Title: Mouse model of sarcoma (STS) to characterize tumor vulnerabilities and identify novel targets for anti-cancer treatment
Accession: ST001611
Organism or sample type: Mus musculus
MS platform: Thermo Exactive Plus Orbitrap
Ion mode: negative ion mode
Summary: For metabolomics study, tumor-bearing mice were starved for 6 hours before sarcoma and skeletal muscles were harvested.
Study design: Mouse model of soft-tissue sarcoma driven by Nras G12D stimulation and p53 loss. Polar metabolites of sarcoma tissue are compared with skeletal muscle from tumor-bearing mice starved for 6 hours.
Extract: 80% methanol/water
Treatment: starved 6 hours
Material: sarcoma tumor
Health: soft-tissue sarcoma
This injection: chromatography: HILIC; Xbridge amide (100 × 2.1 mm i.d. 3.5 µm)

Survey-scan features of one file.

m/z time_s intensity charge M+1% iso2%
691.001 560 4.8e4 - - -
704.950 560 4.1e4 - - -
209.004 561 3.5e5 - - -
762.966 561 3.1e5 1 22 13
813.019 561 3.1e5 - - -
446.964 561 2.7e5 - - -
903.011 561 2.7e5 1 22 -
926.972 561 2.4e5 - - -
918.985 561 2.3e5 - - -
778.997 561 2.2e5 1 45 27
606.998 561 2.0e5 - - -
942.950 561 1.9e5 - - -
879.050 561 1.6e5 - - -
155.033 561 1.6e5 - - -
852.958 561 1.5e5 - - -
985.015 561 1.4e5 - - -
720.954 561 1.4e5 1 57 -
668.980 561 1.4e5 - - -
802.958 561 1.3e5 - - -
884.961 561 1.3e5 1 26 -
594.962 561 1.3e5 - - -
635.965 561 1.3e5 - - -
895.023 561 1.2e5 - - -
528.967 561 1.2e5 - - -
868.932 561 1.2e5 - - -
675.027 561 1.1e5 - - -
950.935 561 1.1e5 - - -
900.937 561 1.1e5 - - -
463.012 561 1.1e5 - - -
709.982 561 1.0e5 - - -
982.937 561 9.3e4 - - -
705.988 561 8.9e4 - - -
958.920 561 8.3e4 - - -
737.934 561 8.0e4 - - -
876.916 561 7.8e4 - - -
642.983 561 7.6e4 - - -
610.971 561 7.5e4 - - -
799.971 561 7.4e4 - - -
757.031 561 7.1e4 - - -
495.007 561 6.9e4 - - -
606.970 561 6.9e4 - - -
758.971 561 6.8e4 - - -
565.970 561 6.5e4 - - -
811.951 561 5.9e4 - - -
623.983 561 5.8e4 - - -
655.961 561 5.8e4 - - -
724.988 561 5.5e4 - - -
647.943 561 5.3e4 - - -
422.994 561 5.0e4 - - -
504.996 561 4.9e4 - - -
553.961 561 4.8e4 - - -
573.957 561 4.5e4 - - -
804.952 561 2.4e4 - - -
844.971 562 2.8e5 - - -
537.016 562 2.5e5 1 18 -
396.972 562 1.8e5 - - -
586.975 562 1.6e5 - - -
627.979 562 1.3e5 - - -
478.974 562 1.3e5 - - -
619.022 562 1.3e5 - - -
786.927 562 1.1e5 - - -
676.968 562 1.1e5 - - -
861.000 562 9.2e4 - - -
717.969 562 9.0e4 - - -
701.026 562 7.6e4 - - -
545.972 562 7.5e4 - - -
876.975 562 7.4e4 - - -
647.974 562 6.9e4 - - -
643.952 562 6.1e4 - - -
717.000 562 5.6e4 - - -
673.030 562 5.4e4 - - -
708.946 562 5.4e4 - - -
908.921 562 5.2e4 - - -
602.976 562 4.8e4 - - -
242.965 562 3.9e4 - - -
688.977 562 3.0e4 - - -
326.000 562 2.1e4 - - -
381.009 563 2.2e5 - - -
314.969 563 1.5e5 - - -
638.949 563 1.5e5 1 42 -
365.032 563 1.5e5 - - -
413.004 563 1.4e5 - - -
560.978 563 1.3e5 - - -
248.997 563 1.1e5 - - -
340.990 563 1.1e5 - - -
736.927 563 9.9e4 - - -
966.964 563 8.1e4 - - -
545.014 563 6.8e4 - - -
340.051 563 6.7e4 - - -
504.971 563 5.5e4 - - -
283.961 563 4.7e4 - - -
626.942 563 4.5e4 - - -
305.001 564 2.6e5 - - -
140.961 564 1.7e5 - - -
143.023 564 9.7e4 - - -
447.035 564 8.9e4 - - -
128.005 564 6.3e4 - - -
405.025 564 5.6e4 - - -
529.037 564 4.3e4 - - -
331.000 565 2.7e5 - - -
171.027 565 9.9e4 - - -
616.984 565 9.3e4 - - -
258.047 565 8.1e4 - - -
143.991 565 5.5e4 - - -
426.938 565 5.5e4 - - -
518.967 565 5.4e4 - - -
212.065 565 4.8e4 - - -
206.010 565 1.6e4 - - -
119.017 567 2.9e5 - - -
516.951 567 2.8e5 1 15 -
260.976 567 2.0e5 - - -
232.966 567 1.8e5 - - -
258.987 567 1.1e5 - - -
421.002 567 8.3e4 - - -
225.099 567 6.5e4 - - -
486.974 567 5.4e4 - - -
285.026 567 4.9e4 - - -
492.969 567 4.7e4 - - -
508.940 567 4.5e4 - - -
318.069 567 2.9e4 - - -
435.952 567 2.7e4 - - -
366.034 567 2.6e4 - - -
299.006 568 3.0e5 1 9 -
182.013 568 2.0e5 1 21 -
183.005 568 1.4e5 - - -
166.994 568 7.9e4 - - -
572.919 568 7.4e4 - - -
272.958 568 6.3e4 - - -
410.965 568 6.0e4 - - -
354.961 568 5.7e4 - - -
448.004 568 4.8e4 - - -
436.965 568 4.7e4 - - -
294.961 568 3.9e4 - - -
568.979 568 3.3e4 - - -
320.976 568 3.2e4 - - -
385.955 568 3.1e4 - - -
548.899 568 3.1e4 - - -
265.075 568 3.0e4 - - -
227.005 568 2.3e4 - - -
200.955 569 2.2e5 - - -
368.920 569 1.6e5 - - -
392.938 569 1.2e5 - - -
338.999 569 1.1e5 - - -
490.915 569 6.0e4 - - -
400.925 569 5.6e4 - - -
458.909 569 4.9e4 - - -
246.959 569 3.7e4 - - -
404.971 569 3.6e4 - - -
556.887 569 3.6e4 - - -
394.934 569 3.4e4 - - -
142.975 569 2.9e4 - - -
353.949 569 2.7e4 - - -
503.004 569 2.7e4 - - -
402.918 569 2.6e4 - - -
534.941 569 2.4e4 - - -
564.875 569 2.3e4 - - -
101.002 569 2.0e4 - - -
113.055 569 1.6e4 - - -
283.029 570 2.3e5 1 16 -
182.989 570 1.9e5 - - -
310.935 570 1.5e5 - - -
198.966 570 1.4e5 - - -
240.947 570 1.0e5 - - -
164.978 570 9.7e4 - - -
323.021 570 8.2e4 - - -
241.018 570 7.8e4 - - -
294.904 570 6.7e4 - - -
408.912 570 5.9e4 - - -
280.969 570 5.5e4 - - -
318.922 570 5.5e4 - - -
190.955 570 5.0e4 - - -
222.015 570 3.9e4 - - -
474.884 570 3.2e4 - - -
466.896 570 2.8e4 - - -
256.927 570 2.2e4 - - -
156.953 570 2.1e4 - - -
410.906 570 1.9e4 - - -
312.931 570 1.7e4 - - -
111.009 570 1.3e4 - - -
172.958 572 3.1e5 - - -
162.960 572 1.5e5 - - -
154.947 572 1.5e5 - - -
322.968 572 6.2e4 - - -
196.994 572 5.9e4 - - -
201.021 572 5.4e4 - - -
376.907 572 5.2e4 - - -
174.954 572 5.2e4 - - -
248.940 572 4.7e4 - - -
345.215 572 4.4e4 - - -
369.022 572 4.2e4 - - -
202.120 572 3.8e4 - - -
341.026 572 3.3e4 - - -
173.957 572 3.2e4 - - -
356.964 572 2.7e4 - - -
164.956 572 2.5e4 - - -
238.958 572 2.3e4 - - -
296.943 572 2.3e4 - - -
288.932 572 2.1e4 - - -
268.942 572 2.0e4 - - -
325.018 572 1.9e4 - - -
362.960 572 1.9e4 - - -
112.986 572 1.8e4 - - -
360.971 572 1.5e4 - - -
254.932 572 1.5e4 - - -
318.995 572 1.5e4 - - -
506.889 572 1.2e4 - - -
396.984 572 1.2e4 - - -
228.932 573 2.1e5 - - -
286.917 573 1.9e5 - - -
239.115 573 1.3e5 - - -
256.996 573 1.2e5 1 8 -
278.929 573 1.1e5 - - -
206.950 573 9.7e4 - - -
176.044 573 8.8e4 - - -
122.968 573 7.5e4 - - -
326.909 573 7.4e4 - - -
302.891 573 4.4e4 - - -
180.952 573 4.2e4 - - -
224.916 573 4.0e4 - - -
263.475 573 3.8e4 - - -
280.957 573 3.5e4 - - -
334.897 573 3.3e4 - - -
384.894 573 3.1e4 - - -
202.029 573 3.1e4 - - -
216.976 573 2.9e4 - - -
256.921 573 2.9e4 - - -
158.944 573 2.3e4 - - -
342.883 573 2.2e4 - - -
400.868 573 2.2e4 - - -
338.942 573 1.8e4 - - -
432.873 573 1.6e4 - - -
424.886 573 1.6e4 - - -
224.999 573 1.5e4 - - -
200.962 573 1.4e4 - - -
304.947 573 1.3e4 - - -
527.970 573 1.2e4 - - -
272.901 573 1.1e4 - - -
167.044 573 8.7e3 - - -
244.906 574 1.2e5 - - -
310.878 574 5.6e4 - - -
214.940 574 5.6e4 - - -
216.929 574 4.7e4 - - -
156.955 574 4.0e4 - - -
392.881 574 3.0e4 - - -
206.911 574 2.5e4 - - -
178.934 574 2.0e4 - - -
159.010 574 2.0e4 - - -
314.980 574 1.5e4 - - -
264.908 574 1.5e4 - - -
196.929 574 1.4e4 - - -
408.855 574 1.4e4 - - -
276.950 574 1.2e4 - - -
238.901 574 1.2e4 - - -
248.961 574 1.1e4 - - -
314.906 574 1.1e4 - - -
274.021 574 1.1e4 - - -
212.958 574 9.7e3 - - -
204.913 575 2.9e5 - - -
134.973 575 1.0e5 - - -
144.975 575 4.6e4 - - -
246.063 575 2.9e4 - - -
416.842 575 2.1e4 - - -
118.952 575 1.7e4 - - -
232.950 575 1.1e4 - - -
296.931 575 1.1e4 - - -
240.964 577 6.8e4 - - -
236.918 577 4.3e4 - - -
100.986 577 2.5e4 - - -
240.890 577 2.5e4 - - -
350.871 577 2.4e4 - - -
281.108 577 2.4e4 - - -
276.941 577 1.2e4 - - -
152.044 577 8.7e3 - - -
264.934 577 8.3e3 - - -
262.878 577 8.1e3 - - -
124.007 578 2.6e5 1 3 -
138.942 578 4.3e4 - - -
194.947 578 3.2e4 - - -
198.962 578 2.9e4 - - -
172.929 578 2.7e4 - - -
242.080 578 2.7e4 - - -
125.043 578 2.5e4 - - -
432.816 578 1.6e4 - - -
114.926 578 9.1e3 - - -
456.834 578 8.4e3 - - -
214.985 578 8.4e3 - - -
280.900 578 8.3e3 - - -
110.072 580 1.6e5 1 7 -
220.887 580 9.1e4 - - -
114.980 580 6.5e4 - - -
160.949 580 5.8e4 - - -
192.958 580 5.2e4 - - -
116.960 580 4.9e4 - - -
158.970 580 3.5e4 - - -
505.989 580 3.2e4 1 16 -
366.845 580 1.9e4 - - -
254.959 580 1.6e4 - - -
222.885 580 1.5e4 - - -
134.926 580 1.2e4 - - -
382.819 580 1.2e4 - - -
424.829 580 9.5e3 - - -
136.962 580 8.3e3 - - -
230.914 580 7.8e3 - - -
347.040 581 1.5e5 1 11 -
260.880 581 4.1e4 - - -
145.062 581 3.8e4 - - -
326.852 581 2.5e4 - - -
300.193 581 1.0e4 - - -
174.918 581 9.9e3 - - -
241.060 581 9.8e3 - - -
448.790 581 9.1e3 - - -
150.947 583 3.4e4 - - -
256.938 583 2.2e4 - - -
236.861 583 1.5e4 - - -
270.003 583 1.3e4 - - -
276.854 583 1.1e4 - - -
426.023 584 1.5e5 1 12 -
174.947 584 5.5e4 - - -
625.189 584 3.0e4 1 21 -
168.078 584 2.3e4 - - -
260.026 584 2.2e4 - - -
192.018 584 1.8e4 - - -
176.936 584 1.7e4 - - -
184.986 584 1.6e4 - - -
214.928 584 1.3e4 - - -
342.826 584 1.1e4 - - -
442.018 584 1.0e4 - - -
587.980 584 9.8e3 - - -
272.970 584 8.7e3 - - -
113.025 586 3.8e4 - - -
168.043 586 2.6e4 - - -
338.989 587 3.8e4 - - -
194.937 587 1.7e4 - - -
305.069 587 1.1e4 - - -
236.948 587 7.8e3 - - -
356.104 588 3.3e4 1 18 -
114.936 588 2.7e4 - - -
296.083 588 2.4e4 - - -
255.075 588 1.7e4 - - -
201.015 588 9.9e3 - - -
172.917 588 7.9e3 - - -
135.051 590 4.0e4 - - -
307.151 593 8.6e3 - - -
148.044 595 9.1e3 - - -
238.889 599 8.4e3 - - -
183.054 602 7.9e3 - - -
232.975 604 2.8e4 - - -
130.062 604 2.0e4 - - -
141.012 604 2.0e4 - - -
201.016 604 1.0e4 - - -
211.084 606 8.1e3 - - -
141.011 610 1.9e4 - - -
328.879 612 8.3e3 - - -
359.160 613 9.3e4 1 12 -
285.123 613 2.7e4 - - -
361.139 613 2.1e4 - - -
219.135 613 1.7e4 - - -
196.038 613 1.5e4 - - -
344.854 613 8.0e3 - - -
214.049 615 2.2e4 - - -
400.869 615 8.6e3 - - -
334.897 617 1.3e4 - - -
410.825 617 8.3e3 - - -
246.930 617 7.9e3 - - -
264.909 617 7.9e3 - - -
141.026 617 7.8e3 - - -
252.970 621 2.4e4 - - -
222.915 624 1.8e4 - - -
290.173 624 1.1e4 - - -
342.144 624 9.0e3 - - -
230.151 626 2.7e5 1 10 -
304.188 626 2.5e5 1 13 -
201.136 626 1.5e5 1 9 5
244.167 626 5.1e4 1 12 -
201.088 626 2.1e4 - - -
306.167 626 2.0e4 - - -
214.120 626 1.1e4 - - -
210.959 627 1.8e4 - - -
341.220 627 1.3e4 - - -
168.949 627 1.0e4 - - -
180.958 627 1.0e4 - - -
355.236 627 8.4e3 - - -
132.982 629 1.3e5 - - -
216.135 629 1.1e5 1 9 -
415.257 629 9.7e4 1 23 -
296.162 629 2.5e4 - - -
417.236 629 1.2e4 - - -
152.971 629 8.9e3 - - -
121.014 629 8.0e3 - - -
141.011 631 2.0e4 - - -
211.107 631 1.1e4 - - -
175.025 633 1.6e4 - - -
241.117 633 1.1e4 - - -
189.125 634 2.2e5 1 10 -
202.120 634 2.3e4 - - -
245.055 634 1.7e4 - - -
357.027 634 1.2e4 - - -
327.202 634 1.1e4 - - -
143.083 636 7.0e4 1 7 26
229.081 636 5.7e4 1 7 18
